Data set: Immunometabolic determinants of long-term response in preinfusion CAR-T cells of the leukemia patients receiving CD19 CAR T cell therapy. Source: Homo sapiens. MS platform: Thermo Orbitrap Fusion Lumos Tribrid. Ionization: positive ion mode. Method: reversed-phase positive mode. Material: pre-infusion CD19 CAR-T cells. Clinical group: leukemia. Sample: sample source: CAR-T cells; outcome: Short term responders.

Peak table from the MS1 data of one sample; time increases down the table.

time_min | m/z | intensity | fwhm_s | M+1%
5.64 | 109.0647 | 2.1e5 | 10 | -
5.64 | 165.0909 | 2.0e5 | 7 | -
5.64 | 128.1181 | 1.7e5 | 3 | -
5.67 | 113.0709 | 9.6e5 | 6 | -
5.68 | 122.0964 | 1.4e6 | 7 | -
5.68 | 247.1078 | 4.4e5 | 4 | 19
5.68 | 188.0707 | 1.7e5 | 2 | -
5.69 | 489.3145 | 3.6e5 | 2 | 56
5.69 | 111.0804 | 3.4e5 | 8 | -
5.69 | 143.0396 | 1.6e5 | 10 | -
5.70 | 171.1015 | 2.3e5 | 11 | -
5.72 | 511.3277 | 3.9e5 | 3 | 55
5.72 | 614.3853 | 1.5e5 | 3 | -
5.72 | 271.1153 | 1.7e5 | 4 | -
5.74 | 129.1022 | 4.8e5 | 4 | 10
5.75 | 533.3408 | 3.9e5 | 3 | 51
5.75 | 211.1329 | 2.9e5 | 5 | -
5.76 | 158.9613 | 6.2e5 | 2 | -
5.76 | 113.1072 | 5.3e5 | 10 | -
5.78 | 127.0865 | 9.3e5 | 4 | -
5.78 | 100.0392 | 1.9e5 | 28 | -
5.81 | 577.3667 | 3.0e5 | 2 | 45
5.82 | 138.0661 | 2.3e5 | 21 | -
5.82 | 125.0902 | 4.7e5 | 5 | -
5.83 | 141.0851 | 2.9e5 | 25 | -
5.84 | 197.1032 | 1.5e6 | 26 | -
5.85 | 239.1291 | 3.1e5 | 3 | -
5.86 | 599.3803 | 2.0e5 | 3 | -
5.87 | 621.3934 | 2.5e5 | 2 | 51
5.87 | 218.2114 | 2.4e5 | 3 | -
5.87 | 141.1021 | 1.7e5 | 61 | -
5.87 | 123.0804 | 1.6e5 | 3 | -
5.88 | 113.0709 | 1.1e6 | 10 | -
5.88 | 122.0713 | 5.2e5 | 11 | -
5.89 | 179.0928 | 1.0e6 | 33 | -
5.91 | 171.1127 | 1.6e5 | 58 | -
5.92 | 113.1072 | 5.2e5 | 10 | -
5.92 | 245.2225 | 1.6e5 | 3 | -
5.93 | 123.0804 | 1.6e5 | 5 | -
5.94 | 125.0709 | 4.0e5 | 27 | -
5.96 | 120.0556 | 1.5e5 | 59 | -
5.97 | 129.1022 | 5.9e5 | 17 | -
5.97 | 122.0712 | 5.7e5 | 32 | -
5.97 | 202.1084 | 2.6e5 | 37 | -
5.97 | 181.1084 | 1.9e5 | 31 | -
5.97 | 121.0634 | 1.7e5 | 27 | -
5.99 | 163.1328 | 1.3e6 | 4 | 7
5.99 | 185.1150 | 7.7e5 | 2 | -
6.02 | 142.0974 | 1.9e5 | 36 | -
6.03 | 111.0915 | 5.2e5 | 13 | -
6.04 | 127.0865 | 1.2e6 | 42 | -
6.04 | 113.1071 | 6.1e5 | 9 | -
6.07 | 163.0977 | 3.5e5 | 33 | -
6.07 | 137.0820 | 2.5e5 | 36 | -
6.07 | 117.0658 | 2.0e5 | 44 | -
6.07 | 156.0767 | 1.8e5 | 40 | -
6.07 | 126.0661 | 1.7e5 | 42 | -
6.07 | 152.0818 | 1.5e5 | 33 | -
6.08 | 1292.5300 | 2.0e5 | 3 | -
6.09 | 253.1441 | 3.5e5 | 5 | -
6.09 | 1200.2076 | 2.9e5 | 2 | -
6.09 | 1200.3509 | 2.6e5 | 3 | -
6.09 | 1050.3077 | 1.8e5 | 4 | -
6.09 | 1292.4538 | 1.8e5 | 4 | -
6.10 | 125.0901 | 5.3e5 | 20 | -
6.10 | 1200.2776 | 3.2e5 | 4 | -
6.10 | 1120.3273 | 2.4e5 | 4 | -
6.10 | 1120.1265 | 2.2e5 | 4 | 148
6.10 | 1050.4949 | 2.1e5 | 2 | -
6.10 | 1200.1342 | 1.9e5 | 6 | -
6.10 | 166.0974 | 1.8e5 | 34 | -
6.10 | 1120.2595 | 1.5e5 | 3 | 157
6.11 | 1120.0593 | 1.8e5 | 4 | 129
6.11 | 1050.2425 | 1.6e5 | 4 | -
6.11 | 184.2052 | 6.2e5 | 3 | -
6.11 | 1120.1931 | 2.6e5 | 4 | 105
6.11 | 146.1533 | 2.6e5 | 3 | -
6.11 | 216.1946 | 2.2e5 | 2 | -
6.11 | 203.2131 | 2.0e5 | 2 | -
6.11 | 234.2051 | 2.0e5 | 2 | -
6.11 | 1292.6048 | 1.9e5 | 3 | -
6.11 | 1292.6824 | 1.8e5 | 4 | -
6.12 | 113.0707 | 1.3e6 | 13 | -
6.12 | 138.0660 | 3.0e5 | 39 | -
6.15 | 113.0708 | 1.1e6 | 13 | -
6.15 | 115.0865 | 6.1e5 | 90 | -
6.15 | 246.1335 | 2.4e5 | 3 | -
6.15 | 229.1070 | 1.7e5 | 3 | -
6.20 | 113.1072 | 5.6e5 | 13 | -
6.20 | 109.0759 | 1.7e5 | 40 | -
6.20 | 154.0975 | 1.5e5 | 44 | -
6.26 | 138.1024 | 1.8e5 | 33 | -
6.26 | 165.1133 | 1.5e5 | 27 | -
6.27 | 295.1518 | 3.0e5 | 4 | -
6.27 | 318.2278 | 2.0e5 | 4 | -
6.31 | 171.1491 | 3.5e5 | 16 | -
6.32 | 327.0395 | 1.5e5 | 3 | -
6.35 | 126.1025 | 6.9e5 | 37 | -
6.35 | 128.1181 | 2.8e5 | 30 | -
6.35 | 112.0868 | 2.5e5 | 30 | -
6.35 | 153.1135 | 2.1e5 | 29 | -
6.35 | 151.0976 | 1.9e5 | 34 | -
6.35 | 130.0974 | 1.7e5 | 23 | -
6.41 | 271.1725 | 1.3e6 | 28 | 18
6.41 | 113.1072 | 5.5e5 | 15 | -
6.41 | 332.2253 | 2.3e5 | 21 | -
6.42 | 253.1619 | 5.3e5 | 33 | 14
6.43 | 311.1651 | 7.3e5 | 27 | -
6.44 | 122.0964 | 1.2e6 | 30 | -
6.44 | 638.4052 | 1.7e5 | 2 | -
6.44 | 638.2040 | 1.7e5 | 3 | -
6.44 | 110.0712 | 1.6e5 | 59 | -
6.45 | 327.1781 | 5.6e5 | 3 | -
6.45 | 305.1962 | 2.4e5 | 3 | -
6.45 | 656.0152 | 1.6e5 | 3 | -
6.45 | 287.1854 | 1.5e5 | 2 | -
6.46 | 318.1913 | 1.8e5 | 8 | -
6.48 | 212.1645 | 3.0e5 | 3 | -
6.49 | 367.2128 | 2.2e5 | 3 | -
6.49 | 615.7241 | 1.9e5 | 2 | -
6.49 | 608.2193 | 1.7e5 | 3 | -
6.49 | 608.3865 | 1.6e5 | 3 | -
6.51 | 630.3991 | 2.0e5 | 3 | -
6.52 | 158.9613 | 4.9e5 | 92 | -
6.52 | 158.0028 | 2.3e5 | 46 | -
6.52 | 644.9075 | 2.2e5 | 2 | -
6.52 | 645.0749 | 1.6e5 | 2 | -
6.52 | 615.5568 | 1.6e5 | 3 | -
6.52 | 1319.5093 | 1.5e5 | 3 | 140
6.57 | 309.1495 | 5.7e5 | 34 | -
6.57 | 477.2383 | 1.5e5 | 2 | -
6.62 | 115.0865 | 4.4e5 | 37 | -
6.62 | 270.1599 | 3.1e5 | 33 | -
6.64 | 273.2536 | 1.9e5 | 3 | -
6.64 | 283.1727 | 1.5e5 | 56 | -
6.68 | 262.2378 | 2.4e5 | 3 | -
6.70 | 251.1463 | 5.5e5 | 28 | -
6.70 | 136.0215 | 2.3e5 | 10 | -
6.71 | 311.1467 | 2.5e5 | 10 | 15
6.71 | 288.1806 | 1.6e5 | 4 | -
6.74 | 199.1149 | 1.5e5 | 23 | -
6.75 | 155.1067 | 5.5e5 | 5 | 9
6.75 | 137.0960 | 3.3e5 | 18 | -
6.77 | 122.0964 | 1.2e6 | 14 | -
6.77 | 295.1519 | 1.5e5 | 5 | -
6.84 | 327.1964 | 2.7e5 | 23 | -
6.85 | 116.0525 | 3.6e5 | 78 | -
6.86 | 124.0869 | 1.4e6 | 2 | -
6.86 | 244.1908 | 1.1e6 | 3 | 15
6.86 | 266.1727 | 9.2e5 | 3 | 19
6.86 | 334.1861 | 1.9e5 | 10 | -
6.87 | 327.1599 | 3.3e5 | 39 | 21
6.87 | 198.1853 | 2.8e5 | 3 | -
6.87 | 180.1748 | 1.5e5 | 3 | -
6.88 | 195.1380 | 1.1e6 | 6 | 12
6.88 | 167.0127 | 2.8e5 | 95 | -
6.88 | 177.1275 | 1.7e5 | 10 | -
6.89 | 122.0964 | 1.3e6 | 5 | -
6.89 | 213.1485 | 3.2e5 | 9 | -
6.89 | 230.1752 | 2.7e5 | 4 | -
6.90 | 125.9862 | 3.8e5 | 91 | -
6.91 | 344.2120 | 1.8e5 | 2 | -
6.92 | 396.3108 | 1.4e6 | 3 | 25
6.92 | 127.0865 | 4.1e5 | 41 | -
6.92 | 159.0804 | 2.2e5 | 3 | -
6.93 | 124.0869 | 8.4e5 | 3 | -
6.93 | 257.0574 | 6.1e5 | 3 | 11
6.93 | 279.0393 | 3.1e5 | 3 | -
6.93 | 274.0839 | 2.1e5 | 3 | -
6.94 | 122.0964 | 1.3e6 | 4 | -
6.94 | 118.0862 | 1.2e6 | 49 | -
6.97 | 344.2121 | 6.5e5 | 3 | 28
6.98 | 341.1936 | 7.8e5 | 3 | 15
6.98 | 211.1328 | 2.5e5 | 10 | -
6.99 | 122.0964 | 1.2e6 | 2 | -
6.99 | 124.0869 | 1.0e6 | 6 | -
6.99 | 301.2011 | 2.6e5 | 3 | -
6.99 | 319.2117 | 2.0e5 | 3 | -
7.01 | 214.1802 | 2.2e5 | 5 | -
7.05 | 122.0964 | 1.3e6 | 9 | -
7.05 | 118.0862 | 1.3e6 | 18 | -
7.06 | 339.1963 | 2.9e5 | 47 | 26
7.06 | 284.9611 | 2.2e5 | 3 | -
7.06 | 286.9583 | 2.1e5 | 4 | -
7.06 | 321.1675 | 1.7e5 | 3 | -
7.07 | 329.2144 | 6.9e5 | 28 | 18
7.07 | 327.1415 | 3.0e5 | 5 | 17
7.07 | 322.1862 | 1.9e5 | 4 | -
7.08 | 123.0804 | 5.9e5 | 13 | -
7.10 | 200.2373 | 3.7e5 | 4 | 11
7.11 | 513.2670 | 7.3e5 | 3 | 30
7.11 | 508.3117 | 4.5e5 | 3 | 24
7.11 | 491.2853 | 1.7e5 | 3 | -
7.12 | 369.1885 | 1.7e5 | 9 | -
7.17 | 214.2529 | 5.2e5 | 5 | 18
7.18 | 302.1963 | 2.3e5 | 5 | -
7.19 | 1049.0742 | 3.7e5 | 3 | 18
7.19 | 261.1098 | 3.3e5 | 4 | -
7.19 | 1048.8238 | 2.7e5 | 3 | 105
7.20 | 1049.5760 | 2.0e5 | 3 | -
7.21 | 124.0869 | 9.0e5 | 5 | 8
7.21 | 200.2373 | 5.8e5 | 3 | 13
7.21 | 140.0817 | 3.6e5 | 3 | -
7.21 | 126.1025 | 2.8e5 | 4 | -
7.21 | 227.1279 | 2.8e5 | 6 | -
7.21 | 111.0916 | 2.5e5 | 4 | -
7.21 | 110.0712 | 2.0e5 | 6 | -
7.21 | 385.1834 | 1.7e5 | 6 | -
7.21 | 128.1182 | 1.7e5 | 4 | -
7.21 | 240.2323 | 7.0e5 | 2 | 16
7.21 | 116.0526 | 6.8e5 | 22 | -
7.22 | 311.1455 | 1.6e5 | 11 | -
7.24 | 290.2691 | 1.2e6 | 3 | 16
7.25 | 116.0525 | 6.8e5 | 2 | -
7.26 | 500.3796 | 2.0e5 | 5 | 30
7.28 | 131.1178 | 9.6e5 | 4 | -
7.28 | 178.2847 | 2.5e5 | 3 | -
7.30 | 297.1859 | 1.3e6 | 27 | -
7.30 | 406.1763 | 6.4e5 | 3 | 25
7.30 | 288.2534 | 1.7e5 | 3 | -
7.31 | 124.0869 | 6.4e5 | 3 | -
7.31 | 272.2585 | 3.3e5 | 2 | -
7.31 | 439.1922 | 1.8e5 | 3 | -
7.33 | 200.2373 | 4.1e5 | 3 | -
7.35 | 123.0553 | 1.0e6 | 23 | -
7.35 | 178.2863 | 1.6e5 | 4 | -
7.35 | 288.2898 | 1.6e5 | 3 | -
7.35 | 242.2843 | 1.6e5 | 3 | -
7.37 | 192.1384 | 2.2e5 | 3 | -
7.38 | 131.1178 | 8.7e5 | 6 | -
7.39 | 240.1860 | 2.9e5 | 22 | -
7.39 | 213.1022 | 1.5e5 | 3 | -
7.40 | 298.1888 | 1.9e5 | 29 | -
7.41 | 250.1779 | 9.6e5 | 5 | -
7.41 | 214.2529 | 3.1e5 | 4 | -
7.41 | 211.1692 | 1.7e5 | 6 | -
7.42 | 131.1178 | 8.8e5 | 4 | -
7.42 | 193.1588 | 1.6e5 | 6 | -
7.43 | 124.0869 | 8.8e5 | 9 | -
7.43 | 126.1025 | 2.9e5 | 6 | -
7.43 | 279.0934 | 2.1e5 | 3 | 24
7.43 | 111.0916 | 2.0e5 | 8 | -
7.43 | 128.1182 | 1.5e5 | 3 | -
7.44 | 140.0817 | 2.5e5 | 10 | -
7.44 | 288.2898 | 2.5e5 | 3 | -
7.45 | 116.0525 | 8.5e5 | 30 | -
7.45 | 227.1463 | 3.5e5 | 35 | -
7.46 | 343.1881 | 1.1e6 | 3 | 13
7.46 | 269.2111 | 4.8e5 | 9 | 19
7.46 | 309.2042 | 3.3e5 | 6 | 22
7.46 | 365.1702 | 3.3e5 | 3 | -
7.47 | 299.2039 | 1.4e6 | 29 | 18
7.47 | 251.2007 | 2.1e5 | 5 | -
7.49 | 522.3275 | 1.3e6 | 3 | 29
7.49 | 131.1178 | 8.1e5 | 3 | -
7.49 | 415.2329 | 4.0e5 | 3 | 24
7.49 | 487.2902 | 3.3e5 | 3 | 27
7.49 | 505.3011 | 2.8e5 | 3 | 33
7.50 | 365.2775 | 8.7e5 | 3 | 20
7.50 | 399.2356 | 1.5e5 | 3 | -
7.51 | 263.1826 | 9.4e5 | 43 | -
7.51 | 423.2890 | 6.1e5 | 3 | 24
7.51 | 321.1859 | 3.9e5 | 41 | 19
7.51 | 178.2829 | 2.5e5 | 7 | -
7.52 | 413.1573 | 1.8e5 | 3 | -
7.54 | 223.0638 | 7.1e5 | 4 | -
7.54 | 318.1913 | 1.9e5 | 4 | -
7.55 | 225.1962 | 1.4e6 | 3 | 15
7.55 | 131.1178 | 8.0e5 | 2 | -
7.56 | 237.1671 | 3.3e5 | 46 | -
7.56 | 255.1612 | 1.7e5 | 26 | -
7.57 | 163.1480 | 2.9e5 | 43 | -
7.57 | 264.1858 | 1.7e5 | 25 | -
7.57 | 558.4213 | 1.6e5 | 6 | 34
7.58 | 253.1799 | 2.4e5 | 5 | -
7.59 | 113.9636 | 7.0e5 | 16 | -
7.59 | 225.1486 | 3.4e5 | 3 | -
7.59 | 456.2437 | 2.9e5 | 3 | 43
7.60 | 257.1744 | 4.4e5 | 36 | 18
7.60 | 346.2226 | 1.9e5 | 7 | -
7.61 | 111.0201 | 5.5e5 | 17 | -
7.61 | 255.1495 | 2.0e5 | 3 | -
7.61 | 122.0964 | 1.3e6 | 5 | -
7.61 | 124.0869 | 5.3e5 | 3 | -
7.62 | 139.9878 | 5.5e5 | 18 | -
7.64 | 111.0201 | 4.9e5 | 3 | -
7.65 | 530.2343 | 1.8e5 | 2 | -
7.66 | 367.2060 | 3.6e5 | 5 | -
7.66 | 368.2091 | 1.5e5 | 4 | -
7.67 | 302.3055 | 9.2e5 | 3 | 24
7.67 | 367.2300 | 1.6e5 | 30 | -
7.67 | 271.1900 | 1.6e5 | 24 | -
7.68 | 432.2383 | 7.4e5 | 3 | 27
7.68 | 105.0698 | 3.8e5 | 3 | -
7.68 | 425.1364 | 3.8e5 | 3 | -
7.68 | 172.1695 | 2.7e5 | 3 | -
7.68 | 445.2337 | 2.5e5 | 3 | 28
7.68 | 418.2226 | 2.1e5 | 2 | -
7.68 | 121.0648 | 2.1e5 | 3 | -
7.68 | 369.1697 | 1.6e5 | 3 | -
7.68 | 460.2696 | 1.6e5 | 3 | -
7.68 | 430.2226 | 1.5e5 | 3 | -
7.69 | 124.0869 | 5.8e5 | 3 | -
7.69 | 267.1228 | 3.4e5 | 3 | -
7.69 | 139.9878 | 6.9e5 | 4 | -
7.69 | 126.1025 | 2.7e5 | 3 | -
7.69 | 111.0916 | 2.3e5 | 3 | -
7.69 | 258.2791 | 1.9e5 | 3 | -
7.70 | 122.0964 | 1.3e6 | 5 | -
7.70 | 251.1827 | 9.5e5 | 29 | 15
7.71 | 273.1881 | 5.4e5 | 57 | -
7.71 | 309.1859 | 4.9e5 | 25 | -
7.71 | 415.2119 | 4.3e5 | 3 | 31
7.71 | 270.1963 | 4.3e5 | 26 | -
7.71 | 437.1938 | 3.4e5 | 3 | 22
7.71 | 318.3005 | 1.5e5 | 3 | -
7.72 | 131.1178 | 7.2e5 | 2 | -
7.72 | 267.1956 | 3.6e5 | 8 | -
7.72 | 178.2838 | 3.0e5 | 3 | -
7.72 | 171.1379 | 1.5e5 | 4 | -
7.73 | 122.0964 | 1.3e6 | 8 | -
7.73 | 265.1041 | 2.5e5 | 3 | -
7.74 | 470.2593 | 1.4e6 | 2 | 36
7.74 | 139.9878 | 6.9e5 | 4 | -
7.74 | 307.1885 | 2.3e5 | 17 | -
7.76 | 113.9636 | 9.3e5 | 10 | -
7.76 | 128.1182 | 1.5e5 | 9 | -
7.77 | 124.0869 | 8.5e5 | 2 | -
7.77 | 226.1228 | 5.1e5 | 3 | -
7.77 | 247.0746 | 2.1e5 | 3 | -
7.78 | 708.4168 | 8.9e5 | 3 | 31
7.78 | 713.3721 | 4.7e5 | 3 | 47
7.79 | 536.3434 | 1.1e6 | 3 | 28
7.79 | 116.0525 | 7.8e5 | 6 | -
7.79 | 501.3062 | 5.9e5 | 3 | 19
7.79 | 149.0234 | 5.8e5 | 4 | -
7.79 | 429.2484 | 4.1e5 | 3 | -
7.79 | 519.3167 | 3.7e5 | 3 | -
7.79 | 177.0547 | 2.6e5 | 3 | -
7.79 | 620.3643 | 2.5e5 | 3 | -
7.79 | 415.2329 | 2.4e5 | 2 | -
7.79 | 272.2584 | 2.2e5 | 3 | -
7.80 | 139.9878 | 7.1e5 | 3 | -
7.80 | 316.3213 | 2.6e5 | 3 | -
7.80 | 213.1305 | 2.3e5 | 33 | -
7.81 | 123.0552 | 9.6e5 | 8 | -
7.81 | 124.0869 | 6.5e5 | 4 | -
7.82 | 113.9636 | 9.1e5 | 4 | -
7.82 | 178.2822 | 2.6e5 | 5 | -
7.84 | 111.0201 | 6.4e5 | 11 | -
7.84 | 282.2792 | 5.5e5 | 3 | 23
7.84 | 300.2900 | 2.5e5 | 3 | -
7.86 | 398.2414 | 1.4e6 | 3 | 19
7.86 | 536.3433 | 9.8e5 | 3 | -
7.86 | 421.3176 | 8.9e5 | 3 | 31
7.86 | 419.3019 | 5.2e5 | 3 | 32
7.86 | 768.5396 | 3.5e5 | 2 | -
7.86 | 437.1938 | 3.3e5 | 2 | -
7.86 | 434.3128 | 3.1e5 | 2 | -
7.86 | 415.2323 | 2.6e5 | 3 | -
7.86 | 432.2384 | 2.3e5 | 3 | -
7.86 | 292.2022 | 2.1e5 | 3 | -
7.86 | 407.3019 | 1.7e5 | 2 | -
7.86 | 410.1713 | 1.7e5 | 3 | -
7.87 | 178.2855 | 3.9e5 | 5 | -
7.88 | 304.3001 | 3.9e5 | 3 | 20
7.88 | 110.0712 | 2.4e5 | 3 | -
7.88 | 140.0817 | 2.1e5 | 6 | -
7.88 | 460.3287 | 1.6e5 | 3 | -
7.89 | 124.0523 | 1.1e6 | 4 | -
7.89 | 311.1855 | 9.0e5 | 3 | 23
7.89 | 327.0083 | 7.3e5 | 5 | 11
7.89 | 255.1953 | 5.4e5 | 4 | 19
7.89 | 333.1674 | 3.3e5 | 3 | -
7.89 | 209.1172 | 1.8e5 | 4 | -
7.90 | 139.9878 | 7.2e5 | 5 | -
7.90 | 237.1851 | 6.0e5 | 4 | 16
7.92 | 256.2999 | 7.9e5 | 3 | 18
7.92 | 362.2176 | 5.6e5 | 6 | 19
7.92 | 331.0024 | 2.6e5 | 7 | -
7.92 | 269.2111 | 2.0e5 | 6 | -
7.93 | 113.9636 | 1.2e6 | 4 | -
7.93 | 446.2750 | 1.9e5 | 3 | -
7.93 | 295.1904 | 1.5e5 | 4 | -
7.94 | 439.1731 | 2.5e5 | 3 | -
7.95 | 124.0523 | 9.8e5 | 4 | -
7.96 | 313.1809 | 2.7e5 | 34 | -
7.97 | 530.2342 | 1.3e6 | 3 | 38
7.97 | 116.0525 | 7.1e5 | 4 | -
7.98 | 178.2832 | 3.8e5 | 4 | -
7.99 | 113.9635 | 9.8e5 | 3 | -
7.99 | 346.2225 | 1.5e5 | 4 | -
7.99 | 123.0552 | 8.9e5 | 11 | -
8.00 | 139.9878 | 9.9e5 | 6 | -
8.00 | 111.0201 | 9.0e5 | 14 | -
8.00 | 283.1903 | 2.5e5 | 4 | -
8.02 | 124.0523 | 1.1e6 | 4 | -
8.02 | 123.0552 | 8.8e5 | 5 | -
8.02 | 705.4060 | 1.5e5 | 5 | -
8.03 | 113.9636 | 1.1e6 | 3 | -
